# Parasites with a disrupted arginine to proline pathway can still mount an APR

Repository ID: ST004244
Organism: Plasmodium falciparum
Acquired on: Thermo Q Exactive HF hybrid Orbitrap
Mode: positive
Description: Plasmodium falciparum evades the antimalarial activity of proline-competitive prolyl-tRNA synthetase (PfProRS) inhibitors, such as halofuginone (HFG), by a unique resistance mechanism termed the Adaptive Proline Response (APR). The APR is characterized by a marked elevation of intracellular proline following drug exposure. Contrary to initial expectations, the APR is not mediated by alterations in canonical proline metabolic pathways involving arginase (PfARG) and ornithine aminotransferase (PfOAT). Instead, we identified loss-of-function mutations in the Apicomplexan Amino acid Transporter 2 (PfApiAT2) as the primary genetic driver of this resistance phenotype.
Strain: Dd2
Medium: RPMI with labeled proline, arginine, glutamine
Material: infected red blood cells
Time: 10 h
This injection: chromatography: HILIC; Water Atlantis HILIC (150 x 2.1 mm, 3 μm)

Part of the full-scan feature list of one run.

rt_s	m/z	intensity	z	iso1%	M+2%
227	196.170	3.8e6	-	-	-
228	125.090	1.5e6	-	-	-
228	102.128	4.3e5	-	-	-
228	195.088	1.0e6	-	-	-
228	125.090	1.3e6	-	-	-
228	199.188	6.3e5	-	-	-
229	250.987	1.4e6	-	-	-
229	158.027	1.3e6	-	-	-
229	216.085	7.9e5	-	-	-
229	141.000	4.8e5	-	-	-
229	102.128	4.1e5	-	-	-
230	196.170	3.6e6	-	-	-
232	196.170	3.4e6	-	-	-
232	118.065	6.3e5	-	-	-
232	124.040	5.0e5	-	-	-
232	250.987	1.5e6	-	-	-
233	158.027	1.2e6	-	-	-
234	216.085	7.9e5	-	-	-
234	141.000	4.9e5	-	-	-
234	250.987	1.5e6	-	-	-
235	196.170	3.5e6	-	-	-
235	100.076	3.5e6	-	-	-
236	118.065	5.7e5	-	-	-
237	250.987	1.5e6	-	-	-
237	196.169	3.4e6	-	-	-
238	685.173	5.8e5	1	42	30
238	195.088	9.7e5	-	-	-
238	632.170	7.7e5	1	41	-
239	158.027	1.2e6	-	-	-
239	125.090	1.3e6	-	-	-
239	118.065	5.9e5	-	-	-
239	745.231	4.1e5	-	-	-
241	692.227	5.5e5	1	52	12
241	177.043	4.1e5	-	-	-
241	100.076	2.9e6	-	-	-
242	250.987	1.5e6	-	-	-
242	194.067	8.3e5	-	-	-
242	158.027	1.4e6	-	-	-
243	194.067	8.8e5	-	-	-
244	125.090	1.2e6	-	-	-
245	141.000	5.3e5	-	-	-
245	194.067	1.0e6	-	-	-
246	250.987	1.4e6	-	-	-
246	118.065	6.5e5	-	-	-
246	100.076	3.4e6	-	-	-
246	151.096	1.4e6	1	7	-
246	196.170	3.5e6	-	-	-
247	194.067	1.1e6	1	8	-
248	194.067	9.6e5	-	-	-
248	187.225	1.6e6	-	-	-
249	139.050	5.4e5	-	-	-
249	100.076	3.1e6	-	-	-
249	121.040	6.0e5	-	-	-
250	196.169	3.5e6	-	-	-
250	194.067	1.1e6	-	-	-
250	195.088	8.1e5	-	-	-
250	265.003	7.3e5	-	-	-
250	250.987	1.6e6	-	-	-
250	279.093	1.2e6	-	-	-
250	130.159	4.5e5	-	-	-
250	141.000	4.8e5	-	-	-
251	196.169	3.3e6	-	-	-
251	121.040	9.3e5	-	-	-
251	118.065	6.6e5	-	-	-
251	177.043	5.0e5	-	-	-
251	179.040	4.9e5	-	-	-
252	100.075	3.3e6	-	-	-
252	139.050	1.8e6	-	-	-
252	194.067	7.4e5	-	-	-
252	158.027	1.2e6	-	-	-
252	125.091	1.2e6	-	-	-
252	199.188	6.3e5	-	-	-
252	141.000	5.2e5	-	-	-
253	139.050	2.0e6	-	-	-
253	250.987	1.4e6	-	-	-
253	121.040	1.0e6	-	-	-
253	664.197	5.0e5	1	35	9
254	121.040	1.2e6	-	-	-
254	196.169	3.4e6	-	-	-
254	194.154	3.9e5	-	-	-
254	139.050	1.8e6	1	7	-
254	199.188	6.5e5	1	5	-
255	100.075	3.3e6	-	-	-
255	158.027	1.6e6	-	-	-
255	216.085	9.8e5	-	-	-
255	118.065	7.2e5	-	-	-
255	130.159	5.4e5	-	-	-
256	121.040	1.0e6	1	8	-
256	196.170	3.4e6	-	-	-
256	618.154	1.5e6	1	41	8
256	654.132	1.1e6	1	36	29
256	671.158	7.4e5	1	36	33
256	179.040	5.3e5	-	-	-
256	187.225	2.6e6	-	-	-
256	125.091	1.1e6	-	-	-
256	177.043	5.6e5	-	-	-
257	100.076	3.3e6	-	-	-
257	118.065	6.6e5	-	-	-
257	141.000	5.9e5	-	-	-
257	139.050	1.5e6	-	-	-
258	664.160	1.3e6	1	38	10
258	717.163	7.8e5	1	37	-
258	700.137	4.6e5	-	-	-
258	130.159	6.5e5	-	-	-
259	196.169	3.4e6	-	-	-
259	118.065	7.3e5	-	-	-
259	158.027	1.4e6	-	-	-
259	250.987	1.2e6	-	-	-
259	141.000	5.5e5	-	-	-
260	100.076	3.1e6	-	-	-
260	195.123	1.7e6	-	-	-
260	199.188	6.6e5	1	7	-
261	100.075	3.2e6	-	-	-
261	125.090	1.1e6	-	-	-
261	195.123	2.3e6	-	-	-
261	179.040	5.9e5	-	-	-
262	216.085	1.0e6	-	-	-
262	100.076	2.9e6	-	-	-
263	163.133	4.0e5	-	-	-
263	177.043	6.9e5	-	-	-
263	125.091	1.0e6	-	-	-
264	187.225	3.4e6	-	-	-
264	196.169	3.4e6	-	-	-
264	650.181	2.6e6	1	37	9
264	288.289	1.4e6	-	-	-
264	703.184	1.3e6	1	38	32
264	195.123	2.5e6	-	-	-
264	130.159	1.2e6	-	-	-
264	250.987	1.2e6	-	-	-
265	158.027	1.8e6	-	-	-
265	118.065	8.2e5	-	-	-
265	100.075	3.3e6	-	-	-
265	216.085	1.1e6	-	-	-
266	141.000	7.8e5	-	-	-
266	118.065	8.9e5	-	-	-
266	158.027	2.4e6	-	-	-
267	196.169	3.2e6	-	-	-
267	216.085	1.4e6	-	-	-
267	202.216	4.7e5	-	-	-
267	118.065	9.0e5	-	-	-
268	314.091	2.5e6	-	-	-
268	177.043	7.2e5	-	-	-
268	179.040	6.5e5	-	-	-
268	136.062	4.5e5	-	-	-
268	141.000	9.5e5	-	-	-
269	100.075	3.2e6	-	-	-
269	250.987	1.2e6	-	-	-
269	177.043	6.1e5	-	-	-
270	158.027	2.5e6	-	-	-
270	141.000	8.7e5	-	-	-
271	125.090	1.1e6	-	-	-
271	250.987	1.1e6	-	-	-
271	118.065	1.1e6	-	-	-
271	216.085	1.4e6	-	-	-
272	125.090	9.5e5	-	-	-
272	130.159	2.0e6	-	-	-
273	125.090	1.0e6	-	-	-
273	100.075	3.3e6	-	-	-
273	199.189	5.4e5	-	-	-
273	216.085	1.4e6	-	-	-
274	158.027	2.5e6	-	-	-
275	100.075	3.3e6	-	-	-
275	196.169	3.2e6	-	-	-
275	216.085	1.6e6	-	-	-
275	118.065	1.2e6	-	-	-
275	141.000	9.2e5	-	-	-
275	199.188	6.4e5	1	8	-
276	216.085	1.5e6	-	-	-
277	196.169	3.2e6	-	-	-
277	130.159	2.7e6	-	-	-
277	139.050	4.6e5	-	-	-
277	100.075	3.1e6	-	-	-
277	158.027	2.9e6	-	-	-
277	118.065	1.1e6	-	-	-
278	216.085	1.6e6	-	-	-
278	141.000	1.1e6	-	-	-
279	250.987	9.4e5	1	3	-
279	186.217	4.4e5	-	-	-
279	216.085	1.6e6	-	-	-
280	158.027	2.8e6	-	-	-
280	550.628	9.2e5	1	42	10
280	125.090	7.6e5	-	-	-
280	118.065	1.1e6	-	-	-
281	216.085	1.6e6	-	-	-
281	130.159	3.2e6	-	-	-
281	196.169	3.1e6	-	-	-
281	195.088	6.9e5	-	-	-
281	625.517	5.5e5	1	40	-
282	118.065	1.2e6	-	-	-
282	139.050	2.8e6	1	8	-
282	599.503	1.5e6	1	38	-
283	601.518	3.5e6	-	-	-
283	118.065	1.2e6	-	-	-
283	130.050	4.6e5	1	9	-
283	100.076	2.7e6	-	-	-
283	118.065	1.2e6	-	-	-
283	602.522	1.5e6	-	-	-
284	573.487	5.3e5	1	48	-
285	158.027	3.3e6	1	7	5
285	196.169	3.1e6	-	-	-
285	575.502	2.0e6	-	-	-
285	141.000	1.1e6	-	-	-
286	139.050	8.7e5	-	-	-
286	576.506	7.4e5	-	-	-
286	577.518	2.4e6	1	39	10
286	313.273	1.5e6	-	-	-
286	125.090	5.8e5	-	-	-
287	141.000	1.0e6	-	-	-
287	225.098	8.9e5	-	-	-
287	326.377	7.1e5	1	17	-
288	118.065	1.0e6	-	-	-
288	242.284	9.1e5	1	21	-
288	360.361	1.7e6	1	27	5
288	118.065	1.3e6	-	-	-
288	298.346	8.0e5	1	23	-
289	216.085	1.8e6	-	-	-
289	366.291	4.1e5	1	27	31
290	316.284	4.8e5	-	-	-
290	330.299	2.4e6	1	22	-
290	358.330	9.2e5	-	-	-
290	285.046	6.6e5	-	-	-
290	177.043	6.3e5	-	-	-
290	286.273	6.3e5	1	17	17
290	270.315	4.8e5	1	23	-
290	91.054	4.6e5	-	-	-
290	338.260	6.8e5	1	28	29
290	76.073	5.2e5	-	-	-
291	158.027	2.8e6	-	-	-
291	499.056	7.3e5	-	-	-
292	239.148	1.3e6	-	-	-
292	374.341	6.1e5	-	-	-
292	328.320	4.4e5	1	16	-
292	196.169	3.0e6	-	-	-
292	202.216	3.0e6	1	12	-
293	300.289	3.1e6	1	19	3
293	164.056	9.8e5	-	-	-
293	272.294	7.8e5	1	20	-
293	187.219	7.2e5	1	17	-
293	346.309	2.1e6	1	26	3
293	163.133	4.2e5	-	-	-
294	108.081	3.9e5	-	-	-
294	168.065	8.2e5	-	-	-
295	150.055	4.8e5	-	-	-
295	244.263	2.1e6	1	21	-
296	158.027	2.6e6	-	-	-
296	198.128	5.6e5	1	18	-
296	141.000	9.3e5	-	-	-
296	168.065	8.9e5	1	12	-
296	164.056	1.8e6	1	7	-
296	131.162	6.9e5	-	-	-
296	150.055	6.1e5	1	9	-
296	137.046	4.1e5	-	-	-
296	146.980	4.5e5	-	-	-
297	144.982	1.0e6	-	-	-
298	164.056	1.3e6	-	-	-
298	168.065	7.5e5	-	-	-
298	131.162	6.8e5	1	4	-
298	144.982	1.5e6	1	6	42
299	199.188	5.4e5	-	-	-
299	165.113	4.8e5	-	-	-
299	196.169	3.0e6	-	-	-
299	158.096	4.9e5	1	12	-
300	100.075	3.0e6	-	-	-
300	158.027	2.6e6	-	-	-
300	138.049	2.0e6	-	-	-
300	118.065	9.6e5	-	-	-
300	216.085	1.3e6	-	-	-
300	141.000	8.6e5	-	-	-
300	158.027	2.2e6	1	6	-
301	196.169	2.8e6	-	-	-
301	342.043	7.5e5	-	-	-
301	165.113	7.6e5	-	-	-
302	141.000	7.7e5	-	-	-
302	199.189	5.0e5	1	10	-
302	138.043	1.1e6	-	-	-
302	287.043	4.2e5	-	-	-
303	141.000	6.7e5	-	-	-
303	497.059	5.5e5	-	-	-
303	283.049	4.2e5	-	-	-
303	288.289	2.7e6	-	-	-
303	444.056	1.1e6	-	-	-
303	448.050	7.5e5	-	-	-
303	393.050	5.2e5	-	-	-
303	138.049	4.0e6	-	-	-
303	198.185	3.8e6	-	-	-
303	713.065	1.2e6	1	10	82
303	177.043	7.6e5	-	-	-
303	102.128	4.7e5	1	8	-
303	338.049	2.0e6	-	-	-
303	446.053	1.2e6	-	-	-
303	336.052	1.0e6	-	-	-
303	143.118	7.3e5	-	-	-
303	179.040	7.1e5	-	-	-
303	501.053	5.9e5	-	-	-
303	709.071	5.5e5	-	-	-
303	391.053	5.1e5	-	-	-
304	196.170	2.7e6	-	-	-
304	118.065	8.5e5	-	-	-
304	216.085	1.1e6	-	-	-
304	199.188	4.8e5	-	-	-
305	130.159	6.6e5	-	-	-
305	124.087	3.8e6	-	-	-
305	100.076	2.5e6	-	-	-
305	340.046	1.6e6	-	-	-
305	717.059	5.5e5	-	-	-
305	442.059	4.4e5	-	-	-
305	711.068	1.1e6	-	-	-
306	165.113	9.4e5	-	-	-
306	143.118	8.6e5	-	-	-
306	177.043	7.9e5	-	-	-
307	196.170	2.6e6	-	-	-
307	187.225	4.0e5	-	-	-
308	122.097	7.2e5	-	-	-
308	141.000	6.3e5	-	-	-
308	199.188	5.4e5	-	-	-
308	102.128	3.9e5	-	-	-
308	216.085	1.3e6	-	-	-
308	118.065	7.1e5	-	-	-
309	122.097	7.0e5	-	-	-
309	198.185	3.6e6	-	-	-
311	165.113	1.0e6	1	9	-
311	718.537	8.0e5	1	40	-
311	720.553	6.2e5	1	43	11
312	692.521	1.8e6	1	41	9
312	690.505	6.8e5	1	36	-
313	625.517	3.7e6	1	47	-
313	623.502	1.3e6	1	45	-
313	173.021	9.4e5	-	-	-
313	651.533	8.9e5	1	46	-
313	653.550	6.9e5	1	44	-
313	101.071	4.2e5	-	-	-
313	627.534	2.5e6	1	50	4
313	339.288	2.3e6	1	25	3
313	589.518	1.6e6	-	-	-
313	597.487	1.6e6	1	46	-
313	771.515	1.1e6	1	49	-
313	337.273	8.0e5	-	-	-
313	98.984	5.7e5	-	-	-
313	313.273	5.7e5	1	20	-
313	786.526	4.6e5	1	58	-
313	493.292	4.5e5	-	-	-
313	797.530	4.5e5	1	53	-
313	788.541	2.1e6	1	41	-
313	261.036	5.6e5	-	-	-
313	587.502	4.6e5	1	43	-
314	790.557	3.7e6	1	46	-
314	573.487	3.0e6	1	39	-
314	775.546	2.8e6	1	43	23
314	764.541	2.8e6	1	38	-
314	749.530	2.7e6	1	42	12
314	773.531	1.5e6	1	49	-
314	794.590	1.2e6	1	54	11
314	590.521	6.8e5	-	-	-
314	629.551	5.2e5	-	-	-
314	769.498	4.1e5	1	45	-
314	549.487	2.2e6	1	36	6
314	591.534	1.9e6	1	44	9
314	747.516	1.3e6	1	45	-
314	563.502	1.3e6	1	44	8
314	762.525	7.9e5	1	39	-
314	493.388	6.9e5	1	35	8
314	467.372	6.0e5	1	36	-
315	268.103	8.6e5	1	12	-
315	186.222	1.8e6	-	-	-
315	196.169	3.0e6	-	-	-
316	216.085	1.4e6	-	-	-
316	199.188	5.3e5	-	-	-
316	283.174	3.9e5	1	16	-
316	100.075	3.1e6	-	-	-
316	118.065	9.0e5	-	-	-
316	300.201	5.6e5	-	-	-
317	216.085	1.3e6	-	-	-
317	165.113	5.1e5	-	-	-
318	196.170	3.3e6	-	-	-
319	100.076	3.5e6	-	-	-
320	250.987	1.3e6	-	-	-
320	172.133	6.7e5	-	-	-
320	258.118	4.9e5	-	-	-
320	187.060	4.4e5	1	11	-
320	616.175	7.7e5	-	-	-
320	223.081	5.6e5	-	-	-
320	269.976	4.1e5	-	-	-
321	196.170	3.4e6	-	-	-
321	279.093	1.2e6	-	-	-
322	195.088	6.0e5	-	-	-
323	527.402	4.7e5	-	-	-
323	216.085	1.5e6	-	-	-
323	118.065	1.1e6	-	-	-
324	124.087	4.3e6	-	-	-
324	100.076	3.8e6	-	-	-
324	137.046	2.9e6	-	-	-
324	228.108	4.1e5	-	-	-
325	124.087	4.0e6	-	-	-
325	158.027	2.6e6	1	8	-
325	216.085	1.4e6	-	-	-
325	339.289	4.6e5	1	22	-
326	158.027	2.1e6	-	-	-
326	250.987	2.1e6	-	-	-
326	172.133	8.5e5	-	-	-
327	263.073	3.9e5	1	11	-
